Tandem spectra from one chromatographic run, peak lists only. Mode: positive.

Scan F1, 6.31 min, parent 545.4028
mz, Height
81.0709, 1
83.0836, 1
93.0690, 1
95.0841, 1
105.0711, 1
120.0900, 1
124.0775, 1
128.9649, 1
133.0829, 1
136.1255, 1
137.1308, 1
139.1632, 1
145.1027, 1
151.0764, 1
167.1416, 1
171.1355, 2
172.1411, 1
199.1703, 1
205.1254, 1
216.1803, 1
259.1993, 1
276.1528, 1
279.2158, 1
287.2854, 1
307.2629, 13
308.2664, 2
333.2714, 1
334.2257, 1
349.3105, 1
482.3425, 1
526.4274, 1
535.2545, 1
542.3727, 1
542.4349, 1
543.3812, 2
545.4029, 100

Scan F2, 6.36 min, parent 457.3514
mz, Height
81.0704, 1
95.0843, 2
99.0419, 1
106.0731, 1
108.9716, 1
109.1019, 2
114.0620, 1
115.0769, 1
123.0869, 1
127.0740, 1
133.0773, 1
135.1174, 1
137.1006, 1
147.0816, 1
147.1151, 1
161.1030, 1
163.1478, 1
165.0910, 1
177.1164, 1
181.1213, 1
189.1622, 1
192.1906, 1
266.1778, 1
289.2446, 1
299.2682, 1
307.2634, 22
308.2702, 4
309.2737, 1
325.9215, 1
332.2026, 1
333.2801, 1
413.3324, 1
437.3455, 1
444.5241, 1
455.3345, 3
457.3507, 100

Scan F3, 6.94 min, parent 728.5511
mz, Height
81.0691, 2
85.1011, 1
89.0584, 11
95.0851, 2
97.0992, 2
107.0836, 1
109.1002, 2
119.0859, 2
121.0999, 4
133.0860, 11
135.1171, 2
145.0997, 2
149.1325, 2
177.1115, 6
178.1131, 1
265.1651, 2
283.2633, 100
284.2666, 22
285.2704, 3
297.2787, 98
298.2809, 15
299.2807, 2
309.2785, 1
311.2914, 1
313.2844, 1
341.3051, 2
369.3551, 4
370.3514, 1
429.3629, 4
489.3911, 2
549.4200, 2
711.5245, 7
712.5200, 3
713.5248, 1
725.4258, 1
728.5522, 20

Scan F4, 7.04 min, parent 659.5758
mz, Height
87.0613, 1
89.0776, 1
95.1095, 1
109.1260, 1
133.1145, 1
151.1815, 1
177.1452, 1
227.2511, 1
283.3252, 2
284.3295, 2
311.3551, 2
312.3672, 1
403.2770, 1
403.4400, 1
404.2935, 1
603.5562, 1
611.5818, 1
613.5585, 1
639.6390, 1
656.5792, 2
656.6654, 1
657.0453, 1
657.5943, 19
659.5764, 100

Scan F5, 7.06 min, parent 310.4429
mz, Height
79.0887, 48
81.1023, 54
83.0172, 26
83.1195, 100
84.1181, 26
86.0959, 21
93.1083, 27
95.1267, 47
97.1038, 21
99.1219, 24
100.1172, 66
106.1168, 21
107.1309, 35
111.1313, 31
114.1433, 47
122.1559, 24
125.1466, 25
131.1014, 33
135.1755, 19
141.1855, 23
142.1832, 23
149.1920, 54
150.1961, 24
153.1941, 38
167.1754, 24
193.2441, 24
198.2137, 21
268.3316, 22
287.2525, 32

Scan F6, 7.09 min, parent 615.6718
mz, Height
79.0912, 1
81.1032, 1
85.0978, 1
89.0957, 1
93.1108, 1
95.1247, 3
107.1304, 1
119.1376, 1
121.1489, 2
126.1107, 1
133.1421, 2
143.1481, 1
147.1813, 2
151.1738, 1
175.2260, 2
176.2263, 1
181.1751, 1
202.2469, 1
215.2700, 1
241.2783, 1
276.2775, 1
359.3291, 1
427.4240, 1
435.5246, 1
495.5850, 1
499.5737, 1
554.6522, 1
555.6365, 1
569.6466, 2
594.6990, 1
612.6739, 1
612.7122, 1
613.1685, 1
613.6183, 1
613.6921, 16
615.6716, 100

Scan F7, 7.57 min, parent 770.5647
mz, Height
89.0587, 4
95.0868, 1
117.0904, 2
133.0853, 4
161.0834, 1
171.1376, 4
177.1117, 3
205.1070, 1
227.1983, 4
249.1327, 1
311.2955, 100
312.2982, 18
313.2986, 2
355.3197, 1
357.2793, 1
469.4036, 2
470.4115, 1
725.5378, 2
770.5629, 38

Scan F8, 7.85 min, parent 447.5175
mz, Height
85.1220, 21
87.0650, 1
89.0804, 98
90.0874, 3
91.1006, 4
95.1072, 3
97.1250, 8
99.0705, 1
107.0965, 9
111.1456, 4
117.1208, 2
118.1223, 2
125.1651, 1
133.1185, 61
134.1223, 3
138.1716, 2
139.1804, 1
151.1324, 11
165.1330, 2
177.1562, 19
179.1117, 1
195.1712, 59
196.1779, 2
205.2390, 1
207.2632, 2
239.2436, 2
271.0714, 1
311.3278, 2
311.3734, 100
312.3759, 18
313.3749, 2
427.4673, 2
428.4746, 2
429.3941, 2
445.3653, 2
447.5171, 21

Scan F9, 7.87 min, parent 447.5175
mz, Height
85.1199, 3
89.0805, 100
97.1216, 2
107.0936, 15
111.1438, 2
121.0946, 2
124.1514, 2
125.1616, 6
133.1183, 47
134.1249, 4
151.1337, 5
165.1952, 3
170.1242, 2
177.1545, 23
181.0997, 2
185.1409, 3
195.1422, 2
195.1717, 50
196.1765, 8
197.1778, 2
215.0512, 2
219.1961, 4
233.2444, 3
243.2561, 2
255.2978, 7
297.1675, 3
311.3727, 88
312.3783, 23
327.3672, 3
398.4497, 3
427.4653, 4
428.4759, 5
429.4501, 3
445.4641, 5
445.5038, 4
447.5172, 27

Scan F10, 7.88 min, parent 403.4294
mz, Height
81.0787, 2
83.0971, 3
84.0995, 1
85.1112, 15
89.0699, 100
90.0721, 8
97.1138, 3
99.1291, 3
107.0831, 6
109.1130, 1
111.1322, 3
113.1470, 4
127.1638, 3
133.1015, 27
142.1785, 1
149.0694, 2
151.1150, 70
152.1179, 5
153.1145, 2
155.2045, 1
165.1845, 1
169.1291, 1
169.2134, 2
175.0708, 2
183.2296, 2
204.0518, 1
204.2110, 1
233.1650, 1
255.2499, 1
283.3002, 1
290.7317, 1
311.3358, 3
319.2917, 1
398.3422, 1
401.3382, 2
403.4248, 5

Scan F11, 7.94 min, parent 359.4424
mz, Height
75.0407, 3
81.0895, 3
83.1049, 4
85.1217, 21
89.0806, 77
90.0862, 5
91.0288, 2
95.1114, 3
99.1388, 3
107.0958, 100
108.1006, 11
111.1449, 2
112.1455, 3
119.1126, 2
122.1371, 3
124.1499, 4
125.1112, 3
127.9893, 3
141.9933, 3
155.0035, 2
163.1893, 4
175.1550, 3
228.2621, 4
282.3481, 2
283.3500, 3
336.1872, 2
337.1853, 1
357.4102, 25

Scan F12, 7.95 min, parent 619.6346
mz, Height
95.1093, 1
171.1811, 3
199.2193, 93
200.2228, 10
201.2247, 1
227.2580, 100
228.2612, 11
229.2661, 1
255.2972, 3
339.4119, 5
616.6019, 1

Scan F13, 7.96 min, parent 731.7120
mz, Height
133.1181, 1
227.2564, 1
228.2588, 1
312.3806, 1
339.4117, 2
340.4158, 3
341.4189, 1
419.3274, 1
728.7623, 1
729.6971, 45
731.7125, 100

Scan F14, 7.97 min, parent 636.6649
mz, Height
85.1220, 2
89.0812, 2
95.1095, 2
133.1177, 2
171.1805, 58
172.1834, 7
177.1551, 1
199.2197, 100
200.2227, 11
227.2582, 94
228.2605, 11
229.2614, 2
255.2960, 69
256.3004, 11
311.3734, 12
312.3776, 2
339.4115, 48
340.4138, 9
441.3958, 1
469.4312, 2
497.4659, 2
619.6337, 1
621.6584, 3
622.6467, 1
636.6663, 34

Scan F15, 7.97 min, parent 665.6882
mz, Height
89.0819, 6
133.1184, 6
143.1415, 4
171.1795, 13
172.1855, 2
177.1559, 2
199.2197, 15
200.2237, 2
227.2578, 12
228.2596, 2
255.2967, 14
256.2996, 2
283.3354, 4
311.3714, 1
339.4111, 100
340.4139, 23
341.4182, 2

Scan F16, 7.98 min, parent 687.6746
mz, Height
227.2558, 2
339.4111, 1
340.4120, 3
685.6586, 100
687.6736, 97

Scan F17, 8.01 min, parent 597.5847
mz, Height
227.2552, 1
311.3729, 1
312.3763, 1
339.4107, 4
340.4131, 1
397.3563, 1
425.3964, 1
597.5844, 100

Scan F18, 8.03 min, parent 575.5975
mz, Height
85.1210, 1
95.1089, 2
171.1810, 12
172.1844, 1
199.2192, 96
200.2230, 9
227.2577, 100
228.2617, 12
255.2963, 13
256.3011, 2
311.3729, 1
339.4104, 12
340.4131, 2

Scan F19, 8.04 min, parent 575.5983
mz, Height
81.0887, 1
85.1218, 1
95.1070, 1
109.1295, 1
117.1196, 1
171.1805, 61
172.1848, 6
199.2194, 100
200.2232, 9
227.2578, 100
228.2617, 13
229.2650, 1
255.2966, 71
256.2996, 9
311.3722, 2
339.4126, 9
340.4136, 1
572.5690, 1

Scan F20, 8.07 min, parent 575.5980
mz, Height
81.0915, 1
97.1244, 1
99.1051, 3
115.1028, 1
117.1202, 2
171.1810, 90
172.1836, 6
175.1761, 1
199.2194, 23
200.2233, 3
227.2578, 19
228.2619, 2
255.2959, 100
256.3000, 14
257.3066, 1
279.3026, 1
283.3440, 1
311.3730, 3
339.4129, 3
340.4131, 1
557.5974, 1
572.5652, 4

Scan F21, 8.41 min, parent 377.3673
mz, Height
81.0783, 24
83.0947, 24
95.0957, 7
97.1117, 6
107.0998, 10
109.1149, 8
110.1188, 4
123.1312, 7
125.1482, 36
141.0870, 4
142.0922, 4
143.1033, 5
147.1315, 4
155.1056, 4
157.1220, 18
167.1096, 6
168.1164, 3
181.1222, 5
182.1268, 4
183.1375, 26
197.1553, 10
198.1675, 3
211.1734, 6
223.1772, 4
225.1906, 7
227.2265, 12
237.1953, 5
238.1955, 5
251.2090, 30
252.2172, 24
253.2264, 27
254.2338, 6
283.2834, 4
293.2643, 13
307.2823, 8
377.3691, 100

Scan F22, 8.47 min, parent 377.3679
mz, Height
81.0789, 21
83.0956, 30
105.0836, 5
107.0990, 11
121.1166, 11
123.1330, 7
125.1478, 27
126.1519, 4
133.1207, 4
141.0855, 5
142.0926, 5
143.1037, 8
155.1027, 9
157.1202, 14
166.1040, 5
168.1159, 4
169.1245, 6
177.1859, 5
183.1395, 11
195.1396, 10
197.1555, 17
199.1726, 11
209.1567, 4
211.1728, 8
224.1791, 4
225.1911, 8
227.2307, 9
228.2316, 4
237.1931, 6
251.2091, 26
252.2172, 17
253.2240, 21
254.2259, 8
293.2567, 10
307.2820, 7
377.3684, 100

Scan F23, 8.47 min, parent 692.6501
mz, Height
117.1056, 1
171.1584, 10
199.1929, 7
227.2288, 100
228.2323, 16
229.2339, 1
255.2622, 5
283.2982, 10
284.3004, 1
311.3309, 1
692.6544, 18

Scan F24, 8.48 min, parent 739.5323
mz, Height
171.1376, 3
172.1408, 1
199.1669, 1
227.1999, 10
228.2026, 4
229.2089, 1
255.2303, 1
283.2636, 1
309.2784, 3
310.2836, 1
311.2903, 1
367.3542, 1
457.2781, 1
595.4097, 1
735.5808, 1
736.5894, 4
737.5980, 2
739.5324, 100

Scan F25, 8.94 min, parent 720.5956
mz, Height
81.0689, 2
95.0842, 1
117.0885, 1
171.1381, 17
172.1427, 1
199.1686, 15
200.1735, 2
227.2006, 100
228.2024, 15
229.2048, 2
255.2311, 99
256.2346, 19
257.2401, 3
271.2242, 1
283.2625, 13
284.2701, 2
299.2552, 2
309.2776, 3
310.2830, 1
311.2945, 18
312.2989, 2
577.5126, 1
720.5980, 46

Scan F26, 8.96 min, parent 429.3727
mz, Height
83.0841, 4
85.1007, 9
91.0194, 3
95.0826, 4
105.0697, 3
107.0884, 4
113.1291, 3
122.0690, 3
125.1321, 3
135.0792, 6
137.0945, 9
145.1021, 5
149.0950, 10
159.0720, 3
162.0702, 3
163.1100, 12
165.0912, 100
166.0941, 9
173.0959, 3
176.0836, 5
177.0898, 13
179.1035, 4
191.1065, 12
201.1261, 4
205.1223, 14
206.1281, 6
215.1415, 4
219.1367, 6
261.1854, 3
274.1950, 3
275.2045, 3
303.2366, 5
317.2404, 4
411.3682, 6
427.3877, 15
429.3738, 63

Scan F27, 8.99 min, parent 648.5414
mz, Height
199.1692, 5
227.2006, 96
228.2041, 11
229.2069, 1
255.2316, 100
256.2351, 15
257.2421, 2
283.2641, 5
425.2857, 1
453.3208, 2
648.5395, 14

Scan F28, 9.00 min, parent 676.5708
mz, Height
95.0825, 2
155.0441, 1
171.1376, 15
172.1402, 5
199.1678, 12
227.2011, 100
228.2028, 13
229.2123, 3
233.1745, 1
255.2315, 87
256.2358, 9
283.2607, 5
284.2706, 2
299.2608, 2
311.2946, 13
312.2990, 5
538.5097, 1
570.8730, 1
660.6748, 1
673.4551, 1
676.5726, 64

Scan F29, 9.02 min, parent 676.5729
mz, Height
89.0592, 1
95.0839, 1
97.0985, 2
99.1045, 1
106.8603, 1
109.1009, 2
115.0756, 2
133.0888, 2
148.1202, 1
171.1378, 11
175.1441, 1
189.0264, 2
199.1690, 10
200.1728, 2
227.2003, 75
228.2064, 17
229.2108, 2
255.2334, 100
256.2378, 13
257.2353, 1
272.8439, 2
283.2639, 10
284.2665, 3
302.7053, 1
305.2965, 1
309.2781, 7
311.2949, 8
312.3044, 3
326.3145, 2
351.2041, 1
405.2616, 1
538.5170, 3
631.3886, 2
631.4218, 2
673.4674, 2
676.5746, 26

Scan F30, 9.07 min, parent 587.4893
mz, Height
81.0688, 1
83.0843, 1
95.0843, 2
109.1006, 1
199.1690, 6
200.1762, 1
227.2007, 94
228.2041, 12
229.2092, 2
255.2322, 100
256.2354, 15
257.2378, 3
283.2647, 7

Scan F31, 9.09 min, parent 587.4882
mz, Height
85.0987, 2
95.0844, 2
97.1000, 2
105.0711, 1
109.0982, 2
171.1357, 4
174.0321, 1
199.1699, 14
200.1721, 3
227.2002, 89
228.2046, 12
255.2311, 100
256.2342, 14
257.2336, 1
258.2422, 1
283.2648, 18
284.2646, 3
311.2945, 3
362.1896, 2
418.2490, 2
530.3807, 3
585.4922, 1

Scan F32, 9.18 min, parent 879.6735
mz, Height
81.8837, 2
91.0507, 1
121.1039, 2
135.9894, 1
157.0853, 2
165.8992, 1
177.1216, 2
199.1704, 35
200.1762, 5
211.2047, 2
227.1990, 100
228.2022, 16
229.9892, 2
243.2036, 2
253.2391, 2
255.2316, 38
256.2358, 2
268.1064, 1
271.2293, 2
283.2600, 83
284.2664, 15
309.1861, 2
311.2924, 28
312.2961, 5
331.3330, 1
355.3090, 2
359.2791, 2
360.2791, 1
371.3204, 1
415.3445, 2
491.3497, 1
581.5408, 1
755.7252, 2
836.6264, 2
875.5992, 3
877.6088, 2

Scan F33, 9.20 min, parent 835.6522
mz, Height
199.1704, 3
227.2005, 100
228.2044, 16
255.2318, 50
256.2358, 7
271.2292, 1
283.2634, 92
284.2671, 18
285.2703, 2
311.2980, 2

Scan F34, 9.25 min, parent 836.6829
mz, Height
117.0907, 1
199.1692, 6
200.1709, 1
227.2005, 40
228.2051, 7
255.2324, 23
256.2368, 3
271.2287, 1
283.2636, 38
284.2673, 7
285.2728, 1
309.2828, 2
311.2941, 6
312.2966, 1
359.2790, 1
833.5904, 1
834.6774, 1
836.6840, 100

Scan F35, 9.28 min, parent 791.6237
mz, Height
199.1686, 14
200.1738, 2
227.2001, 100
228.2038, 15
255.2312, 40
256.2351, 6
283.2625, 97
284.2663, 17
285.2713, 1
311.2946, 15
312.2974, 3
327.2892, 1
359.2764, 1

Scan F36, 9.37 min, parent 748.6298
mz, Height
81.0684, 1
87.0439, 1
175.1311, 1
199.1691, 4
200.1749, 1
227.2020, 41
228.2036, 7
255.2310, 19
256.2365, 5
283.1730, 1
283.2632, 35
284.2658, 8
285.2668, 1
299.2570, 1
311.2930, 4
312.2892, 1
359.2838, 1
744.8382, 1
745.1832, 1
748.6315, 100

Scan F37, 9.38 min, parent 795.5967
mz, Height
117.0891, 1
199.1711, 1
227.2014, 7
228.2046, 2
255.2322, 3
256.2351, 1
283.2638, 3
284.2615, 1
309.2809, 2
310.2850, 1
791.6530, 1
792.5659, 1
792.6553, 8
793.4949, 1
793.6634, 3
795.5967, 100

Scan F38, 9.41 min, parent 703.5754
mz, Height
83.0855, 3
117.0915, 2
127.1093, 1
128.1089, 1
135.1187, 2
169.0965, 1
175.1344, 1
184.0745, 2
186.1297, 2
190.1190, 1
199.1698, 23
200.1745, 2
203.1760, 1
227.1603, 1
227.2018, 87
228.2027, 13
229.2075, 3
254.2151, 1
255.2318, 39
255.2853, 1
256.2399, 6
258.2682, 2
280.1493, 1
283.2137, 2
283.2642, 100
284.2668, 19
285.2478, 1
299.2547, 1
301.1829, 1
311.2948, 40
312.2941, 2
313.3028, 2
322.1652, 2
476.4365, 1
662.5903, 1
700.6280, 2

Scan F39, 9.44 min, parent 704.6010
mz, Height
93.0617, 2
109.1015, 2
119.0839, 2
121.1011, 2
131.0895, 2
134.8349, 2
135.0901, 3
163.1446, 2
175.1295, 2
181.0987, 2
197.1119, 3
199.1305, 2
199.1662, 5
215.1784, 2
227.1986, 43
228.2087, 2
255.2329, 24
256.2388, 4
257.2356, 2
283.2629, 57
284.2679, 5
286.1425, 4
309.2743, 2
311.2935, 5
322.1628, 3
330.2443, 2
339.2407, 3
339.3156, 2
350.1570, 3
434.2944, 2
462.2828, 3
661.5323, 2
675.7463, 2
701.4110, 2
701.4814, 3
704.6032, 100

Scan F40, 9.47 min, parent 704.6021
mz, Height
97.0650, 3
99.0422, 2
139.1099, 3
147.1162, 4
171.1359, 2
188.1068, 3
189.1637, 3
190.1214, 2
191.1180, 2
199.1711, 4
200.1052, 2
227.1995, 72
228.2057, 10
252.1919, 2
255.2310, 18
256.2128, 4
256.2415, 2
283.2648, 42
284.2705, 3
309.2415, 2
309.2754, 26
311.2994, 5
387.3140, 3
425.2943, 3
477.3798, 3
485.4348, 2
497.3114, 2
574.4084, 2
650.5880, 2
666.2693, 2
685.5878, 2
701.3831, 4
701.4874, 3
702.3960, 2
702.5843, 3
704.6030, 100

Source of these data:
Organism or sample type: Homo sapiens
Acquired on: maXis
Study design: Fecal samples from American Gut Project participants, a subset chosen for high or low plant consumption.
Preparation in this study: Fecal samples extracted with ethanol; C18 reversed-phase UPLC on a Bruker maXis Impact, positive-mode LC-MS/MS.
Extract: ethanol
Material: feces
Method: C18 RP-UPLC, Bruker maXis Impact, positive mode
Study: AGP high/low plant consumption subset
Tags: fecal, human
MassIVE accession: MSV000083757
